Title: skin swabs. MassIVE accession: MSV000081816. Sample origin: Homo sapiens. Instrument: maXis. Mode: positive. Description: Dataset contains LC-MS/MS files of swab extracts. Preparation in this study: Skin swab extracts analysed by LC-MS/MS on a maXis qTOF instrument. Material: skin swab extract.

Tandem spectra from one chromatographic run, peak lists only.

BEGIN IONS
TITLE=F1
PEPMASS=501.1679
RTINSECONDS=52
465.1880 100
296.0340 55
260.0569 49
466.1909 26
242.0488 18
298.0316 17
463.2003 11
188.1282 11
212.0384 11
337.0609 10
END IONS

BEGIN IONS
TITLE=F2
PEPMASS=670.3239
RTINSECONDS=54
465.1905 100
260.0556 28
466.1917 22
467.1919 19
335.1254 16
242.0466 11
213.0463 9
205.0636 9
212.0346 8
570.2079 8
END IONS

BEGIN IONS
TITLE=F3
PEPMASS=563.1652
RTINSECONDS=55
358.0243 100
260.0564 65
212.0357 61
465.1838 51
563.1611 38
230.0520 27
464.1816 23
278.0655 21
242.0439 20
390.1199 19
END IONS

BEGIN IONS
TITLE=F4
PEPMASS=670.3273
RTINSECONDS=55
465.1838 100
242.0471 32
260.0493 28
212.0339 21
464.1975 19
466.1783 18
261.0536 17
447.1693 11
335.1250 10
203.9942 9
END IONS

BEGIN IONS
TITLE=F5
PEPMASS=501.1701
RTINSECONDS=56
465.1901 100
260.0612 69
296.0355 49
242.0455 37
466.1917 36
188.1285 30
278.0690 24
298.0261 17
212.0415 15
205.0614 14
END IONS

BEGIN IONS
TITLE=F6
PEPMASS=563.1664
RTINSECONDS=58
260.0569 100
358.0309 77
465.1869 72
563.1636 57
464.1754 44
278.0715 38
242.0477 38
206.1367 37
188.1306 23
360.2331 22
END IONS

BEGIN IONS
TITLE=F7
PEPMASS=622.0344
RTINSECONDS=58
622.0326 100
455.9908 29
558.0197 25
336.9374 21
212.0326 19
296.9340 19
420.2167 19
252.9254 17
206.1350 16
567.1530 15
END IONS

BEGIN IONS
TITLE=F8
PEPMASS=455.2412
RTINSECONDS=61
435.2262 100
206.1410 37
436.2292 27
175.0979 19
305.1689 16
324.1235 15
228.1184 14
309.1019 11
230.0955 11
250.0590 11
END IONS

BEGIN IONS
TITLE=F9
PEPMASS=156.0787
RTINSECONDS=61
156.0805 100
139.0797 15
133.7654 4
140.2637 4
END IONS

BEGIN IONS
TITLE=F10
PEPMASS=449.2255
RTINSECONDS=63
244.0952 100
246.0965 17
406.1753 15
207.1435 14
244.1362 13
243.8835 12
290.0958 11
237.1277 8
206.1395 8
245.9183 5
END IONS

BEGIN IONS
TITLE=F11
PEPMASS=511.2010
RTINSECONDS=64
465.1896 100
260.0564 45
188.1248 22
202.0498 14
467.1955 13
212.0432 12
463.1900 12
242.0476 11
262.0654 11
188.0752 10
END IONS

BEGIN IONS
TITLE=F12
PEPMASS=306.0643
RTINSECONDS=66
306.0625 100
260.0531 48
230.0493 41
279.0699 39
202.0467 39
258.0435 31
171.0224 31
212.0275 28
275.1831 24
142.9749 21
END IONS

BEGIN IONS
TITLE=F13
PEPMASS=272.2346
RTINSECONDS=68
227.1746 100
114.0866 17
209.1675 16
183.1124 16
187.0091 14
199.0964 9
259.9896 6
191.0697 4
114.9579 3
END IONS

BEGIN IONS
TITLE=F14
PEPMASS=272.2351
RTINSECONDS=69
227.1727 100
228.1753 27
229.1791 8
182.8973 7
265.8231 2
END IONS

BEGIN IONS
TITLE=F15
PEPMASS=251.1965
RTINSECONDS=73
206.1389 100
166.0866 21
207.1403 21
206.1106 8
188.1305 8
120.0809 7
188.0697 6
170.1129 4
189.0439 4
224.1248 2
END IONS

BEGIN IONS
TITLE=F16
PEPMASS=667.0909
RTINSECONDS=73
622.0236 100
623.0378 15
540.0070 11
269.9382 9
621.7833 8
355.1048 8
333.9464 7
268.8736 7
371.9756 6
477.9817 6
END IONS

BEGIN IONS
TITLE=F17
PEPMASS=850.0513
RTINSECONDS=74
808.0079 100
809.0169 43
228.1294 39
675.9706 17
732.6861 15
404.9528 15
164.9281 15
249.9519 15
211.1483 14
271.9262 13
END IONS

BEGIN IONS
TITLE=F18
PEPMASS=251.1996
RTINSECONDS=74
206.1412 100
212.9400 19
170.1183 17
166.0760 15
206.1155 14
207.1306 12
188.0715 11
120.0818 10
205.0874 7
END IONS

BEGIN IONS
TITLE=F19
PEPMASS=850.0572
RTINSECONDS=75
808.0004 100
809.0027 37
850.0516 37
408.8896 21
675.9767 20
492.0522 20
228.1238 20
657.9708 18
379.9882 16
439.9943 16
END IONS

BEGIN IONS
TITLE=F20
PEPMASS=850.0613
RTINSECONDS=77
808.0233 100
807.9852 76
675.9841 51
808.9809 47
850.0726 39
235.9773 30
228.1193 29
269.1599 27
432.9523 25
672.9622 22
END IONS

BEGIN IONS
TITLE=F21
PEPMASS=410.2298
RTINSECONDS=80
206.1387 100
205.0997 63
188.0716 44
206.0993 20
207.0960 9
129.0514 9
363.3102 9
395.1613 8
207.1340 7
370.2198 7
END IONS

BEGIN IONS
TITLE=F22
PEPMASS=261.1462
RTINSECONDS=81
159.0940 100
133.0387 85
132.1051 81
244.1120 74
206.1424 65
141.9571 58
198.1073 55
END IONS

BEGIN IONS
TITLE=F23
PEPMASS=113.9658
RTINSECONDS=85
113.9656 100
97.0683 57
END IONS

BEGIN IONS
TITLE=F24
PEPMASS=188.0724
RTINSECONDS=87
188.0741 100
144.0794 26
146.0592 21
142.0604 8
170.0560 7
147.0632 7
171.9526 7
165.9788 6
171.0671 5
163.9658 4
END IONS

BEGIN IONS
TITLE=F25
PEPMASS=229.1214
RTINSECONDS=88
183.1110 100
116.0745 43
118.0891 36
211.1064 17
184.1158 16
141.9644 15
163.9409 14
137.0629 14
211.9570 13
203.1722 13
END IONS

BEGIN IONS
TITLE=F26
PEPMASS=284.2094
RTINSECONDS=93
239.1525 100
240.1555 30
133.0851 26
152.0339 23
221.0792 23
115.0817 22
220.0201 20
247.1488 19
84.0443 19
161.9855 16
END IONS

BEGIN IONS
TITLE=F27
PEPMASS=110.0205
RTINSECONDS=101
110.0201 100
98.0167 21
99.0158 17
END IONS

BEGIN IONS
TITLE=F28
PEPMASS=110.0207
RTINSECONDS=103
110.0219 100
99.9480 26
99.0280 6
99.8703 4
END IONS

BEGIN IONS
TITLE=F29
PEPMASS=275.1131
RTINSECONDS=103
257.2512 100
275.1106 63
175.1129 41
158.0986 39
177.9737 36
159.0878 33
273.1750 31
229.1016 20
117.1050 15
147.9765 7
END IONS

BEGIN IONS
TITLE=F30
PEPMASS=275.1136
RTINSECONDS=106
257.2422 100
273.1678 58
186.9355 56
117.9616 52
212.8903 44
217.1075 42
END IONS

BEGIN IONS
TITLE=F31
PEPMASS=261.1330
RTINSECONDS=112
261.1323 100
144.1067 11
191.0705 8
84.0798 6
130.0495 5
221.1031 4
123.0484 2
210.0114 1
END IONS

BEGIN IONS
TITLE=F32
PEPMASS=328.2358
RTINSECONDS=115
328.2319 100
283.1828 36
294.8041 28
301.1860 23
142.9179 21
247.1327 21
315.1053 20
310.1349 16
227.0365 15
103.1290 15
END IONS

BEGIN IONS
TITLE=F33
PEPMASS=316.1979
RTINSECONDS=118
263.1500 100
175.0912 50
297.1659 29
157.0114 24
289.0549 23
147.0696 23
101.0619 22
297.1371 21
264.1479 19
175.1570 17
END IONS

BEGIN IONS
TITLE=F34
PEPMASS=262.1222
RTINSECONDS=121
218.1373 100
262.1213 44
188.0726 30
205.0997 25
100.0814 13
218.1975 12
159.0916 11
110.0667 11
219.1417 10
170.0733 9
END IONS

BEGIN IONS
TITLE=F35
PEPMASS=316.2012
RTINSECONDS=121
263.1526 100
175.0978 92
264.1561 64
297.1552 62
87.0473 46
260.1451 33
288.0740 32
268.0410 31
301.1339 31
267.2987 31
END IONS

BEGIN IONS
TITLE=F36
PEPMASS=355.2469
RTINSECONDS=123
310.1889 100
160.0965 64
204.1232 35
351.1815 32
334.7594 31
248.1475 20
292.1724 20
176.1219 18
228.1319 17
261.0925 17
END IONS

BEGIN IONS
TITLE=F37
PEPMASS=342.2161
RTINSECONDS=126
297.1537 100
324.1999 28
277.1636 27
185.8987 26
251.1256 26
318.0418 26
327.2431 25
164.1225 24
124.0723 21
241.0877 21
END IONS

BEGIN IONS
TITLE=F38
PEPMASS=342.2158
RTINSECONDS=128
342.2151 100
297.1577 66
191.0933 18
192.9487 18
217.9964 16
209.0951 16
254.1594 15
298.1497 15
335.9544 14
325.2075 12
END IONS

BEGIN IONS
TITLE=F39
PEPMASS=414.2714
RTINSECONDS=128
414.2729 100
136.0660 24
220.1597 21
406.4889 18
358.2214 14
301.1731 13
281.1289 12
226.1096 11
247.1411 11
328.1397 11
END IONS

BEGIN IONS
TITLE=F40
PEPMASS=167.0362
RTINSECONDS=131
167.0356 100
149.1178 56
149.0268 32
149.0936 21
143.9950 16
125.9814 7
114.9991 5
END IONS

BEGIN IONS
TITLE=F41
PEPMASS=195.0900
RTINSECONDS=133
195.0889 100
125.9728 31
172.9726 26
138.0655 25
117.9572 21
135.0615 20
END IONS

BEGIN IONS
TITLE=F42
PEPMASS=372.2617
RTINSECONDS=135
372.2593 100
327.2006 70
354.2107 31
336.2032 13
116.0764 9
133.0869 9
328.2103 8
177.1154 7
326.2154 7
260.8756 5
END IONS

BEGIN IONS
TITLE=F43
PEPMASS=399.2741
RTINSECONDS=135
354.2125 100
204.1213 67
336.2031 39
355.2383 27
355.2136 26
160.0925 21
246.1469 20
125.1016 19
253.1044 19
356.1715 19
END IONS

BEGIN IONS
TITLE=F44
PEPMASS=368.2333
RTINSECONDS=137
324.2016 100
368.2286 70
350.2054 62
234.1659 42
294.1898 41
121.0812 35
181.1231 34
262.1664 34
264.1773 34
174.1125 32
END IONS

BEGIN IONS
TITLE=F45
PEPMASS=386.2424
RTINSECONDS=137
341.1798 100
368.1867 42
130.0465 40
381.1446 37
174.1075 32
384.2285 31
369.1982 29
368.2804 28
368.2230 28
326.2045 27
END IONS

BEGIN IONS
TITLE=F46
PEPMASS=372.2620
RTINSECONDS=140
372.2583 100
327.2005 91
328.2045 12
133.0860 11
354.2110 7
283.1793 4
177.1119 3
356.1595 2
129.0632 2
326.2210 2
END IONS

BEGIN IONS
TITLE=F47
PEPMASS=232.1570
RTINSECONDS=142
188.1247 100
136.0680 36
186.1538 34
170.1134 33
173.0828 10
END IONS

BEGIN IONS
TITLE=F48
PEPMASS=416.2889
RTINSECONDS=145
416.2874 100
371.2285 42
372.2312 9
398.2319 6
133.0863 6
270.1246 4
90.0692 3
204.1308 3
281.0917 3
234.1844 3
END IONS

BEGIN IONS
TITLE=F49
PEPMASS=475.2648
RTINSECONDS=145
270.1334 100
271.1306 20
228.1179 18
442.2555 14
270.1941 10
86.0986 8
402.1114 8
396.1593 7
443.7201 7
253.1255 6
END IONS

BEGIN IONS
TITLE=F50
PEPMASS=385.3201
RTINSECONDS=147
340.2593 100
371.2277 49
322.2513 24
341.2632 20
209.1640 10
227.1741 9
177.1172 7
342.2625 7
133.0855 6
323.2530 4
END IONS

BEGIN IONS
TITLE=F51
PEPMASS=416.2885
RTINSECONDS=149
416.2854 100
371.2272 42
398.2383 16
372.2316 12
133.0854 5
177.1116 3
131.0722 2
371.3086 2
262.1856 2
396.4676 2
END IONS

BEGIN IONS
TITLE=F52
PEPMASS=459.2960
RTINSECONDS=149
442.2654 100
443.2682 21
292.1731 16
204.1237 15
380.2249 7
424.2569 6
444.2672 6
414.2613 5
160.0946 5
254.1738 5
END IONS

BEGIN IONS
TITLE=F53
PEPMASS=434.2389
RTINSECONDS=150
434.2334 100
228.1235 38
400.9737 13
189.1043 10
416.2184 10
216.1053 9
385.8224 9
269.1302 9
212.1115 8
418.1774 8
END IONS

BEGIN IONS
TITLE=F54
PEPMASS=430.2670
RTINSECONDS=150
385.1917 100
412.2255 94
133.0820 68
103.0316 66
428.2190 56
413.1864 45
228.1104 38
228.1362 36
412.1764 33
190.1102 32
END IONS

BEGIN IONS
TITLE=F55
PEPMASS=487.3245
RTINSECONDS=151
442.2650 100
248.1473 31
443.2661 23
204.1249 21
424.2575 14
292.1791 11
160.0960 11
472.2799 10
220.1555 6
336.2067 4
END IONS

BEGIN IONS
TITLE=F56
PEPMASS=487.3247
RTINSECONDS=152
442.2625 100
472.2762 44
204.1230 33
444.2672 32
366.2048 25
146.0814 24
424.2487 22
443.2784 22
292.1767 21
248.1507 21
END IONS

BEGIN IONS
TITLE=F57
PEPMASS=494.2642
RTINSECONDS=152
482.8788 100
216.1432 96
130.0744 95
491.2575 92
252.1170 85
491.2197 84
459.2567 80
449.1082 79
329.2191 74
243.0076 72
END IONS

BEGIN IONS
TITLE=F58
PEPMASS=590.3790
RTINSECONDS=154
590.3750 100
525.3018 12
566.5379 10
587.5180 9
583.4435 7
171.1113 7
280.3360 7
586.5647 7
205.0990 7
264.1833 7
END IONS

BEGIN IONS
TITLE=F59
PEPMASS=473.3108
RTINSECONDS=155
456.2781 100
306.1902 41
218.1386 39
350.2219 38
457.2811 32
262.1653 24
438.2686 19
174.1126 16
351.2296 15
394.2441 13
END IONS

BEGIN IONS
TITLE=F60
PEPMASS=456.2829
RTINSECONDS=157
442.2638 100
306.1922 52
262.1611 36
199.1130 20
84.0787 18
350.2214 18
398.1431 17
111.0934 16
257.0666 15
413.3010 15
END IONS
